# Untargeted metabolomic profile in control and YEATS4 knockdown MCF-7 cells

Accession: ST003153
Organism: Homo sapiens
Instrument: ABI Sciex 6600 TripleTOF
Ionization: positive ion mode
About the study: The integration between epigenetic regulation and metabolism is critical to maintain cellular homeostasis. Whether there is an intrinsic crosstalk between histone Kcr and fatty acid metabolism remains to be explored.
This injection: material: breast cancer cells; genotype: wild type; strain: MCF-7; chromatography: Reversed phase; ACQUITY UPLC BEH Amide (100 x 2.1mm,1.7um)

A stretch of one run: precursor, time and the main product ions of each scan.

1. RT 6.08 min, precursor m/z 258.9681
+++ (above 40% of base peak): 125.0034 / 105.1128 / 104.1095. ++ (10-40%): 185.0839 / 87.1021 / 86.0989. + (below 10%): 184.0815 / 167.0716 / 126.0063 / 60.0817.

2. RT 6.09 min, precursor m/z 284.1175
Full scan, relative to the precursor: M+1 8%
+++ (above 40% of base peak): 125.0050 / 105.1128 / 104.1109 / 86.0976. ++ (10-40%): 266.1068 / 184.0815 / 166.0649 / 101.0437 / 87.1034 / 60.0806.

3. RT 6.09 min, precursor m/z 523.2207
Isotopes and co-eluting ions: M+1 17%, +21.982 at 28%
+++ (above 40% of base peak): 464.1411 / 310.1372. ++ (10-40%): 369.2034 / 266.1068 / 240.1100 / 104.1109 / 86.1003. + (below 10%): 258.1185 / 166.0667 / 125.0050.

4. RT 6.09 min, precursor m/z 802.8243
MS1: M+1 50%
+++ (above 40% of base peak): 795.3469 / 794.3286 / 554.2038 / 553.1852 / 545.2052 / 537.2082 / 523.2158 / 464.1441 / 310.1372 / 104.1124.

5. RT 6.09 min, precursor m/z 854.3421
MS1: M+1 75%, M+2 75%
+++ (above 40% of base peak): 794.3048. ++ (10-40%): 802.3099 / 735.2411 / 537.1951. + (below 10%): 803.3214 / 795.3151 / 553.1885 / 545.2052 / 538.2086 / 280.1057.

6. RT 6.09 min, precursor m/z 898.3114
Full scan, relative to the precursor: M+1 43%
+++ (above 40% of base peak): 802.3179 / 641.1860. ++ (10-40%): 898.3228 / 545.2052. + (below 10%): 799.8438 / 794.3286 / 640.2006 / 537.2245 / 384.0754 / 104.1109.

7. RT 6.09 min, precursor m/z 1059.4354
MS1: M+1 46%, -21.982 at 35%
+++ (above 40% of base peak): 1059.4327 / 802.3139. ++ (10-40%): 1051.4473 / 810.3151 / 794.3484. + (below 10%): 1052.4683 / 545.2019 / 211.2126 / 197.1021 / 104.1095.

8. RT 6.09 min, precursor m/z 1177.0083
+++ (above 40% of base peak): 1176.9978 / 1059.4373 / 1048.9379 / 1048.4373 / 802.3258 / 794.3444. ++ (10-40%): 515.2419 / 294.9195 / 195.1320 / 104.1095.

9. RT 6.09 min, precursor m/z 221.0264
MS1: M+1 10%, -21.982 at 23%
+++ (above 40% of base peak): 189.0937 / 185.0246 / 166.0685 / 124.0092 / 112.9971 / 104.1167 / 86.1003. ++ (10-40%): 60.0872 / 43.9611 / 41.0523.

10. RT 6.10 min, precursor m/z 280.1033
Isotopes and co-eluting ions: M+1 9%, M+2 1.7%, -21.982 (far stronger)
+++ (above 40% of base peak): 221.0277 / 104.1095. ++ (10-40%): 86.0976. + (below 10%): 71.0738.

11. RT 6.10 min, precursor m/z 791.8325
+++ (above 40% of base peak): 663.2620 / 221.0298 / 104.1124. ++ (10-40%): 791.8273 / 663.7688 / 662.7662 / 534.7095 / 534.2026 / 86.0989. + (below 10%): 280.1081.

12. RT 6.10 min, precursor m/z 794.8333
+++ (above 40% of base peak): 537.2180. ++ (10-40%): 538.2184 / 280.1010 / 104.1095. + (below 10%): 361.2242 / 281.1063 / 221.0277.

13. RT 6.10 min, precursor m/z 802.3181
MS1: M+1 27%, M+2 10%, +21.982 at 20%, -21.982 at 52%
+++ (above 40% of base peak): 802.3218 / 545.2052. ++ (10-40%): 795.3231 / 794.3325 / 553.1951 / 538.2184 / 537.2082 / 296.0718 / 280.1081. + (below 10%): 104.1081.

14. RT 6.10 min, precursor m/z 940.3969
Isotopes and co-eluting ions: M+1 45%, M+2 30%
+++ (above 40% of base peak): 794.3167. ++ (10-40%): 940.3954. + (below 10%): 802.3139 / 735.2335 / 683.2886 / 545.2019 / 537.2212 / 104.1109.

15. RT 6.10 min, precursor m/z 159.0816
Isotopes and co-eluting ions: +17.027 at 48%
+++ (above 40% of base peak): 70.0680. + (below 10%): 113.0764 / 86.0625 / 68.0499 / 43.0573.

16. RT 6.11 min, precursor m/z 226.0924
+++ (above 40% of base peak): 166.0687 / 125.0020 / 86.0977. ++ (10-40%): 167.0155 / 124.0094 / 122.9880 / 104.1111 / 98.9862 / 71.0751. + (below 10%): 96.0138.

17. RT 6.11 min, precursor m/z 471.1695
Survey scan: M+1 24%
+++ (above 40% of base peak): 104.1096. ++ (10-40%): 412.1006. + (below 10%): 296.0746 / 277.0356 / 260.2002 / 214.0593 / 213.1392 / 167.0209 / 125.0020 / 60.0796.

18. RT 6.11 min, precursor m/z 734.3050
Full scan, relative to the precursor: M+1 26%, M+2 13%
+++ (above 40% of base peak): 734.3010 / 537.2153 / 280.1014. ++ (10-40%): 477.1908 / 104.1111. + (below 10%): 545.1862 / 456.0868 / 361.2353 / 221.0259.

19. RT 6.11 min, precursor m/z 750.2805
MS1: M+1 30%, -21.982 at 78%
+++ (above 40% of base peak): 537.2251 / 296.0746 / 280.1061. ++ (10-40%): 750.2828 / 734.3010 / 553.1958 / 493.1635 / 104.1096. + (below 10%): 538.2191 / 477.1908.

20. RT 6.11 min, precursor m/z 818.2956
+++ (above 40% of base peak): 818.2887 / 561.1873. ++ (10-40%): 553.1826 / 537.2056 / 448.1530 / 296.0843 / 280.1037 / 135.0823 / 104.1096 / 102.0592.

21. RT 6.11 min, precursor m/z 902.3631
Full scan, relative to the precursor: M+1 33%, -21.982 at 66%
+++ (above 40% of base peak): 902.3637 / 705.2775. ++ (10-40%): 734.3049 / 645.2500 / 537.2121 / 280.1084 / 104.1082. + (below 10%): 448.1828 / 395.6944 / 296.0843.

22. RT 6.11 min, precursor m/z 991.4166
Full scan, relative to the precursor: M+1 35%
+++ (above 40% of base peak): 991.4164 / 794.3414. ++ (10-40%): 734.3010. + (below 10%): 902.3890 / 816.3240 / 705.2775 / 537.2284 / 280.0990 / 193.1252 / 104.1111.

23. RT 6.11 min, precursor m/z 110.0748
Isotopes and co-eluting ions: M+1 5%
+++ (above 40% of base peak): 93.0488 / 83.0618 / 82.0556 / 56.0525. ++ (10-40%): 110.0763 / 81.0504 / 66.0385. + (below 10%): 46.0741 / 45.0317 / 42.0370.

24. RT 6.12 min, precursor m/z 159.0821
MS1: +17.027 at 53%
+++ (above 40% of base peak): 70.0668. + (below 10%): 113.0734 / 43.0554.

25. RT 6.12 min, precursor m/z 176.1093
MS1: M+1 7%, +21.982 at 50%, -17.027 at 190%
+++ (above 40% of base peak): 70.0668. ++ (10-40%): 113.0749.

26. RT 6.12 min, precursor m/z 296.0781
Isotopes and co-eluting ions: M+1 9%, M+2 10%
+++ (above 40% of base peak): 104.1096 / 70.0668. ++ (10-40%): 113.0749 / 86.0991. + (below 10%): 236.9955.

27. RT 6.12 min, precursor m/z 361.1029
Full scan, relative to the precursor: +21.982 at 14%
+++ (above 40% of base peak): 361.1044 / 343.0894 / 284.0099 / 104.1096 / 86.0991. ++ (10-40%): 266.0016 / 265.1062 / 184.0798 / 166.0669 / 125.0004.

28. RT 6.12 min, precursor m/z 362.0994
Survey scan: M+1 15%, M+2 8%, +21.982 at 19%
+++ (above 40% of base peak): 362.0959 / 344.0923 / 285.0150 / 86.0977. ++ (10-40%): 266.9974 / 266.1048 / 184.0798 / 166.0669 / 125.0036 / 104.1096.

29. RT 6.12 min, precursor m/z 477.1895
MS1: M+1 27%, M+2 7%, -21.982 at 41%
+++ (above 40% of base peak): 280.1037. ++ (10-40%): 221.0259 / 104.1082. + (below 10%): 362.0959 / 344.0871 / 285.0032 / 184.0798 / 166.0669 / 86.0991.

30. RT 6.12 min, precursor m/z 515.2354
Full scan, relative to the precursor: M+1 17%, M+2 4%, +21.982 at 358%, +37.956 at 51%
+++ (above 40% of base peak): 258.1188. ++ (10-40%): 104.1096.

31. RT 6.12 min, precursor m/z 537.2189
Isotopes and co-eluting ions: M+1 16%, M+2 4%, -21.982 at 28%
+++ (above 40% of base peak): 280.1037. ++ (10-40%): 104.1096. + (below 10%): 537.2153 / 221.0259.

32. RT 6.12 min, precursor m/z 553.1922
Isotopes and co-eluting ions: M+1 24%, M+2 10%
+++ (above 40% of base peak): 296.0770 / 280.1037. ++ (10-40%): 104.1096. + (below 10%): 537.2219 / 236.9998 / 221.0301.

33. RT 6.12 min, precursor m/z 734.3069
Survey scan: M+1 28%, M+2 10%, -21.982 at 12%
+++ (above 40% of base peak): 537.2153. ++ (10-40%): 734.3010 / 477.1847 / 296.0819 / 280.0990 / 104.1125. + (below 10%): 545.1862 / 361.2220 / 237.0042 / 221.0238.

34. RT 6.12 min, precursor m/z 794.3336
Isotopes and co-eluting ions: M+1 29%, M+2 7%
+++ (above 40% of base peak): 794.3256 / 537.2186. ++ (10-40%): 280.1061. + (below 10%): 734.3087 / 361.2220 / 221.0196 / 104.1082.

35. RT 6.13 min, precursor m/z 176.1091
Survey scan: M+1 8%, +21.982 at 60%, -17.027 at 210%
+++ (above 40% of base peak): 70.0680. ++ (10-40%): 113.0763.

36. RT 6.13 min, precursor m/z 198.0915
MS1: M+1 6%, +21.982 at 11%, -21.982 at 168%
+++ (above 40% of base peak): 70.0668. ++ (10-40%): 113.0748. + (below 10%): 153.0692 / 98.9791.

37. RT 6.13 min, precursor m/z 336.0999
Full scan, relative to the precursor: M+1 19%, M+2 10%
+++ (above 40% of base peak): 202.9837 / 184.9712 / 104.1096 / 86.0990. ++ (10-40%): 300.0779. + (below 10%): 336.1018 / 262.0555 / 182.0868 / 135.0120 / 60.0861.

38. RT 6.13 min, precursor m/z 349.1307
+++ (above 40% of base peak): 171.0809 / 170.0329 / 142.0329 / 130.0533 / 84.0458. ++ (10-40%): 245.0679 / 227.0565 / 199.0623 / 162.0258 / 76.0207.

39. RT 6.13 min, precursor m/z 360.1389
+++ (above 40% of base peak): 214.0530 / 171.0846 / 142.0429 / 104.1081. ++ (10-40%): 197.0312 / 185.0361 / 116.0759 / 88.0398 / 85.0317 / 84.0471.

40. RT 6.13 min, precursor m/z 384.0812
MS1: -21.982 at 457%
+++ (above 40% of base peak): 325.0027. ++ (10-40%): 86.0964. + (below 10%): 384.0783 / 324.0128 / 280.9768 / 265.1083 / 186.0833 / 155.0823 / 116.0789 / 104.1081.

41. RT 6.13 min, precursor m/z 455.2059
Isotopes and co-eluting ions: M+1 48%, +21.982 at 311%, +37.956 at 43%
+++ (above 40% of base peak): 280.1035 / 221.0257. ++ (10-40%): 104.1096. + (below 10%): 86.0977.

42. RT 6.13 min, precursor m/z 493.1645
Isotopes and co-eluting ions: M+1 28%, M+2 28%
+++ (above 40% of base peak): 296.0744 / 104.1096. ++ (10-40%): 280.1011 / 236.9996 / 221.0257. + (below 10%): 297.3065 / 281.1040 / 201.0900 / 140.0102 / 86.0964.

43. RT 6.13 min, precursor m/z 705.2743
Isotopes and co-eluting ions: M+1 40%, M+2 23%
+++ (above 40% of base peak): 705.2657 / 537.2149 / 448.1586 / 280.1011. ++ (10-40%): 545.1759 / 104.1096. + (below 10%): 559.1844 / 456.0804 / 361.2163 / 207.2102.

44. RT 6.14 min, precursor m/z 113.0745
+++ (above 40% of base peak): 70.0691. ++ (10-40%): 84.0703 / 79.0324 / 69.0447 / 68.0511 / 64.9331 / 44.0179 / 43.0554 / 42.0370 / 41.0389.

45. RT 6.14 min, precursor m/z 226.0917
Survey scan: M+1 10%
+++ (above 40% of base peak): 125.0035 / 86.0990. ++ (10-40%): 167.0153 / 166.0686 / 71.0738. + (below 10%): 124.0093 / 122.9894 / 104.1096 / 98.9875 / 60.0807.

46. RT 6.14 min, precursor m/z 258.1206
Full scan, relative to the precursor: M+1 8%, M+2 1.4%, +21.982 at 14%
+++ (above 40% of base peak): 104.1096. ++ (10-40%): 184.0796 / 125.0035 / 86.0990. + (below 10%): 166.0686 / 60.0828.

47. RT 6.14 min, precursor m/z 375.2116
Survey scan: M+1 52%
+++ (above 40% of base peak): 104.1096. ++ (10-40%): 184.0777 / 125.0035 / 86.1003. + (below 10%): 166.0668 / 98.9889 / 60.0817.

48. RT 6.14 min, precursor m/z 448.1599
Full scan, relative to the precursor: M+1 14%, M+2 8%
+++ (above 40% of base peak): 280.1011 / 221.0236. ++ (10-40%): 104.1096. + (below 10%): 198.9810 / 191.0410.

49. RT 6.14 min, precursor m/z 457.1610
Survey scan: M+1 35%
+++ (above 40% of base peak): 280.1011 / 221.0236. ++ (10-40%): 282.0992 / 200.0490 / 198.9830 / 104.1110. + (below 10%): 281.1087 / 223.0340 / 191.0526 / 187.9996.

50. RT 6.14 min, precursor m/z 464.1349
+++ (above 40% of base peak): 296.0792. ++ (10-40%): 280.1059 / 236.9975 / 221.0320 / 104.1081. + (below 10%): 343.0370 / 86.1042 / 66.9748 / 59.0027 / 46.0283.

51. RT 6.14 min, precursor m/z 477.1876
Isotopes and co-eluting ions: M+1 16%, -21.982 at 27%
+++ (above 40% of base peak): 280.1059. ++ (10-40%): 221.0257 / 104.1110.

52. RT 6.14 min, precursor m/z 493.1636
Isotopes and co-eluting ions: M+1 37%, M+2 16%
+++ (above 40% of base peak): 296.0792 / 280.1035 / 236.9996 / 104.1081. ++ (10-40%): 221.0195. + (below 10%): 137.8435 / 113.9688 / 86.0990 / 80.9454 / 41.0407.

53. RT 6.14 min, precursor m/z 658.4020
+++ (above 40% of base peak): 658.4067. ++ (10-40%): 504.3110 / 280.1059 / 244.1711. + (below 10%): 456.3386 / 448.3669 / 302.1385 / 296.0816 / 258.1299 / 183.1998.

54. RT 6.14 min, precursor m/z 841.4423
+++ (above 40% of base peak): 841.4410. + (below 10%): 838.8339 / 658.4067 / 646.2388 / 479.2434 / 296.0744 / 244.1646.

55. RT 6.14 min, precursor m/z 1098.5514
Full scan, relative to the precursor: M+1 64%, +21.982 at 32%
+++ (above 40% of base peak): 1098.5601 / 841.4287. + (below 10%): 991.4156 / 838.8339 / 280.1082 / 272.1334 / 258.1186 / 222.0570 / 214.0242 / 158.9246.

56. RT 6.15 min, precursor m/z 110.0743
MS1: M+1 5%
+++ (above 40% of base peak): 93.0490 / 83.0658 / 82.0557 / 81.0493 / 56.0526 / 49.0601. ++ (10-40%): 69.0437 / 66.0364. + (below 10%): 54.0382 / 42.0389.

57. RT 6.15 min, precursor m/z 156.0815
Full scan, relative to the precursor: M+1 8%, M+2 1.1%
+++ (above 40% of base peak): 110.0750 / 83.0620. ++ (10-40%): 93.0476 / 82.0532 / 56.0505. + (below 10%): 95.0620 / 84.0486 / 81.0468 / 68.0512 / 66.0352.

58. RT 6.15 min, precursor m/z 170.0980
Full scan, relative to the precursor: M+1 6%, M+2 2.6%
+++ (above 40% of base peak): 124.0894 / 83.0632. ++ (10-40%): 110.0735 / 109.0776 / 97.0787 / 96.0705 / 93.0490 / 81.0468 / 56.0516. + (below 10%): 95.0620.

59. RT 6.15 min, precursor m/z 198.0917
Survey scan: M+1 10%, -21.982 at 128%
+++ (above 40% of base peak): 153.0661 / 124.0878 / 98.9780 / 83.0620. ++ (10-40%): 138.0568 / 109.0776 / 96.0691 / 81.0442 / 56.0495 / 44.0507.

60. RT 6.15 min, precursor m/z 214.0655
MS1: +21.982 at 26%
+++ (above 40% of base peak): 153.0365 / 98.9766 / 95.0607 / 71.0704 / 70.0658. ++ (10-40%): 127.0833 / 114.9433 / 110.0219 / 84.0511 / 82.0570.

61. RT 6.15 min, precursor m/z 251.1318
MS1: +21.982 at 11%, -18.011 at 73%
+++ (above 40% of base peak): 223.9842 / 130.0584 / 84.0460. ++ (10-40%): 196.9744 / 152.0731 / 142.0533 / 124.0753 / 114.0606 / 98.0615 / 87.0472.

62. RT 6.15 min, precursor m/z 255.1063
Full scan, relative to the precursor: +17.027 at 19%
+++ (above 40% of base peak): 123.0583. ++ (10-40%): 84.0460. + (below 10%): 192.0450 / 153.0417 / 106.0330 / 98.9766 / 85.0306 / 73.0304 / 69.0356 / 57.0365.

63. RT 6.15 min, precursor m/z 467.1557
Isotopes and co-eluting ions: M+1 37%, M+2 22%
+++ (above 40% of base peak): 467.1569. + (below 10%): 335.1062 / 287.0786 / 203.0522 / 158.1004 / 148.0499 / 130.0600 / 129.0906 / 104.1112 / 102.0651.

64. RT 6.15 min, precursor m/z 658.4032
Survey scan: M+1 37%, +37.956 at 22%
+++ (above 40% of base peak): 658.4119 / 467.1477. ++ (10-40%): 407.2485 / 302.1564 / 280.1042 / 258.1102 / 244.1783. + (below 10%): 504.3122 / 456.3307 / 415.2368.

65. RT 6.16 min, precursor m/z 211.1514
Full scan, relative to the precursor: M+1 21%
+++ (above 40% of base peak): 152.1355 / 122.1014 / 96.0856. ++ (10-40%): 124.1192 / 110.1030 / 102.0580 / 98.0977 / 84.0872 / 70.0669 / 58.0653.

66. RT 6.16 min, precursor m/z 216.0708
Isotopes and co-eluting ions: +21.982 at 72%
+++ (above 40% of base peak): 44.0507. + (below 10%): 98.9878.

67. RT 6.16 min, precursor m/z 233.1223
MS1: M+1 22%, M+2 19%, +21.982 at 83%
+++ (above 40% of base peak): 72.0846. ++ (10-40%): 55.0533. + (below 10%): 134.0505 / 98.9892 / 88.0400 / 67.9597 / 58.0739 / 57.0588 / 56.0495 / 44.0507.

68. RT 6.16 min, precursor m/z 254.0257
+++ (above 40% of base peak): 161.9672 / 136.9329 / 118.9233 / 110.0721 / 72.0835. ++ (10-40%): 74.0294 / 58.9921 / 55.0554 / 45.0176 / 41.0390.

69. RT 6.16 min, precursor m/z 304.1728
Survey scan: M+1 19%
+++ (above 40% of base peak): 175.1232 / 158.0916 / 116.0716 / 112.0909 / 70.0681. ++ (10-40%): 286.1602 / 156.0748 / 130.0536 / 102.0580 / 60.0449.

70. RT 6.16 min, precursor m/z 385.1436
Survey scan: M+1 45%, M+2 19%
+++ (above 40% of base peak): 136.0627 / 134.0294. ++ (10-40%): 266.1029 / 210.0974 / 88.0268 / 71.0716. + (below 10%): 112.0879 / 86.0992 / 70.0681 / 52.9282.

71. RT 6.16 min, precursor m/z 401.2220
+++ (above 40% of base peak): 155.0879 / 148.0653 / 136.0627 / 134.0327 / 130.0536 / 116.0701 / 115.0925 / 112.0879 / 104.1141 / 70.0646.

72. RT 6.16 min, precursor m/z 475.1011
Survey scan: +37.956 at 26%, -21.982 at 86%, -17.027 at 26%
+++ (above 40% of base peak): 260.0374. ++ (10-40%): 198.9795 / 167.9834. + (below 10%): 401.2328 / 352.9792 / 321.9854 / 320.0541 / 242.0222 / 104.1112.

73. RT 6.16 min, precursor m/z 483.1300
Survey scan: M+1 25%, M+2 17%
+++ (above 40% of base peak): 483.1351. ++ (10-40%): 339.2791 / 270.1439 / 261.1650 / 260.0443 / 258.1215 / 238.1309 / 198.9815 / 147.0802 / 146.8945.

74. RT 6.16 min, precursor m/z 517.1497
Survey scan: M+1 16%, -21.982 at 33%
+++ (above 40% of base peak): 280.1089. ++ (10-40%): 221.0283 / 104.1127. + (below 10%): 483.1320 / 467.3422 / 260.1236 / 143.0215 / 114.0456 / 86.0992 / 67.0084.

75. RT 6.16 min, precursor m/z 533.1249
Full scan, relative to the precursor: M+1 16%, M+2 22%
+++ (above 40% of base peak): 296.0775 / 280.1018 / 221.0262. ++ (10-40%): 260.0443 / 237.0045 / 143.0231 / 104.1155. + (below 10%): 300.9483 / 173.1093 / 81.9196.

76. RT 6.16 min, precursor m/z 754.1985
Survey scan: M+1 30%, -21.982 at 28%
+++ (above 40% of base peak): 517.1592 / 280.1089. ++ (10-40%): 254.0262 / 207.2269 / 206.0108 / 121.0075 / 104.1112 / 96.1228 / 83.8683 / 54.0506.

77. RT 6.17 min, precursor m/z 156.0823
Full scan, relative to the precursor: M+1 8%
+++ (above 40% of base peak): 110.0764 / 93.0489 / 83.0632. ++ (10-40%): 82.0557 / 56.0515. + (below 10%): 95.0647 / 81.0467 / 68.0512 / 66.0352.

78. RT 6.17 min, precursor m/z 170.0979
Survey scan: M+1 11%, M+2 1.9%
+++ (above 40% of base peak): 124.0909 / 96.0704 / 83.0632. ++ (10-40%): 110.0749 / 109.0775 / 97.0800 / 93.0489 / 81.0442 / 56.0505. + (below 10%): 68.0512.

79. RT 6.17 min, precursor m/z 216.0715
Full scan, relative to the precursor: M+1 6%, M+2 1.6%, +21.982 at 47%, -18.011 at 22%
+++ (above 40% of base peak): 44.0506. + (below 10%): 98.9863.

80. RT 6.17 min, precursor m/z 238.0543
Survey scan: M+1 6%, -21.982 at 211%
+++ (above 40% of base peak): 195.0088. ++ (10-40%): 115.0412 / 44.0516. + (below 10%): 176.9972 / 120.9703 / 98.9863 / 59.0503.

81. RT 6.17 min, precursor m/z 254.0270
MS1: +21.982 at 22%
+++ (above 40% of base peak): 195.0127 / 161.9689 / 136.9377. ++ (10-40%): 148.0224 / 118.9217 / 97.8973 / 88.0439 / 86.0509 / 67.0405 / 47.9112.

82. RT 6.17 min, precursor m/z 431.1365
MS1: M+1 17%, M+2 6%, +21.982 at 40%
+++ (above 40% of base peak): 216.0710 / 44.0506. ++ (10-40%): 198.0586 / 62.0620. + (below 10%): 173.0260.

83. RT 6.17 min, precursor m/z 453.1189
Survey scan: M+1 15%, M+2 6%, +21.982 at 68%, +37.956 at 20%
+++ (above 40% of base peak): 238.0548 / 195.0088. ++ (10-40%): 176.9972. + (below 10%): 216.0731 / 198.0567.

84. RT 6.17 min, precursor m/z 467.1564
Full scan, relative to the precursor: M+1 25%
+++ (above 40% of base peak): 467.1626. ++ (10-40%): 238.0548 / 195.0068. + (below 10%): 330.9947 / 287.0880 / 203.0601 / 197.2505 / 176.9972 / 84.0446 / 70.0657.

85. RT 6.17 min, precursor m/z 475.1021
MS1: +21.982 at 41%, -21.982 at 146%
+++ (above 40% of base peak): 260.0373. ++ (10-40%): 198.9774. + (below 10%): 467.1535 / 242.0264 / 185.9974 / 167.9851.

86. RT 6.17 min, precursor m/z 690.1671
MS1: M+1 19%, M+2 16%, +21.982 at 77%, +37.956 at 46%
+++ (above 40% of base peak): 475.1028 / 260.0350. + (below 10%): 497.0759 / 414.0346 / 383.0551 / 259.1225 / 238.0527 / 216.0690 / 198.9814 / 167.9887.

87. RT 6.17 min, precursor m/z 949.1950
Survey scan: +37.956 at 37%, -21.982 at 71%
+++ (above 40% of base peak): 734.1341. ++ (10-40%): 260.0373. + (below 10%): 888.1349 / 735.1321 / 635.5203 / 611.9976 / 550.9608 / 475.0998 / 431.1426.

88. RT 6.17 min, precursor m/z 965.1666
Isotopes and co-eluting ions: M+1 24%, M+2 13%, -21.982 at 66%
+++ (above 40% of base peak): 965.1755. + (below 10%): 962.1566 / 949.1967 / 904.1004 / 750.1141 / 734.1379 / 728.1187 / 627.9576 / 566.9187 / 238.0548.

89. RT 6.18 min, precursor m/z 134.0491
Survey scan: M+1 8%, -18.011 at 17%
+++ (above 40% of base peak): 74.0257. ++ (10-40%): 88.0478 / 70.0340 / 46.0293 / 43.0214. + (below 10%): 64.9286 / 45.0459 / 44.9064 / 42.0343 / 40.9292.

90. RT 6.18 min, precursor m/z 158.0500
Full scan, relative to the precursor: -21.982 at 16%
+++ (above 40% of base peak): 99.0115 / 88.0426 / 70.0293 / 43.0186. ++ (10-40%): 112.0819 / 110.0749 / 83.0619 / 74.0269 / 60.0481 / 46.0293.

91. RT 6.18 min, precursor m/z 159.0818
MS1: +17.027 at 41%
+++ (above 40% of base peak): 70.0657. + (below 10%): 113.0750 / 98.9807 / 86.0639 / 71.9522 / 68.0523 / 53.0407 / 44.0488 / 43.0536 / 41.0389.

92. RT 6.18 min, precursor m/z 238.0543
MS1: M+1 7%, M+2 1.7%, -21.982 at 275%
+++ (above 40% of base peak): 195.0088. ++ (10-40%): 115.0397. + (below 10%): 176.9972 / 120.9703.

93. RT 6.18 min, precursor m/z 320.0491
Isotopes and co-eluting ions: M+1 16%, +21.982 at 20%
+++ (above 40% of base peak): 44.0516. ++ (10-40%): 258.9958 / 219.0290 / 195.0068. + (below 10%): 279.0442 / 260.0169 / 240.9868 / 202.9660 / 142.0549 / 72.0822.

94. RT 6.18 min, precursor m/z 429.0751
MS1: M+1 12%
+++ (above 40% of base peak): 386.0176 / 368.0197 / 324.0286 / 268.0020 / 170.0203. ++ (10-40%): 350.0016 / 342.1792 / 254.0148 / 210.9782 / 197.9953.

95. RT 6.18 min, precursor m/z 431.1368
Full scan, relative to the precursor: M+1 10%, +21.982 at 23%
+++ (above 40% of base peak): 216.0710 / 44.0506. ++ (10-40%): 198.0606 / 62.0609. + (below 10%): 173.0297.

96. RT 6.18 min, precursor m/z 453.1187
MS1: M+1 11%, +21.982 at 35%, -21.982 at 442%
+++ (above 40% of base peak): 238.0527 / 195.0088. ++ (10-40%): 176.9972. + (below 10%): 216.0752 / 198.0586.

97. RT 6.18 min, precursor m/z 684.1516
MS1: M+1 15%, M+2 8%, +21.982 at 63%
+++ (above 40% of base peak): 469.0843. ++ (10-40%): 408.0341 / 238.0548 / 195.0068. + (below 10%): 429.1111 / 426.0307 / 377.0304 / 364.9902 / 254.0327 / 177.0009.

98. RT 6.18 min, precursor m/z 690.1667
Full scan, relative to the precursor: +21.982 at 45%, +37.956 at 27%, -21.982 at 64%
+++ (above 40% of base peak): 475.0967 / 260.0373. + (below 10%): 690.1658 / 497.0791 / 469.0873 / 414.0375 / 408.0256 / 383.0358 / 238.0505.

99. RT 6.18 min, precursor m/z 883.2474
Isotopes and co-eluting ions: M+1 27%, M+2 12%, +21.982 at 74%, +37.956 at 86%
+++ (above 40% of base peak): 668.1767 / 453.1207. ++ (10-40%): 238.0505. + (below 10%): 708.1399 / 690.1658 / 475.0998 / 260.0373.

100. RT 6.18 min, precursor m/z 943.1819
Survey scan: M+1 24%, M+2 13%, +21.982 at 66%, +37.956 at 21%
+++ (above 40% of base peak): 728.1224. ++ (10-40%): 943.1878 / 668.1804. + (below 10%): 882.1141 / 760.0117 / 667.0619 / 513.0696 / 453.1147.
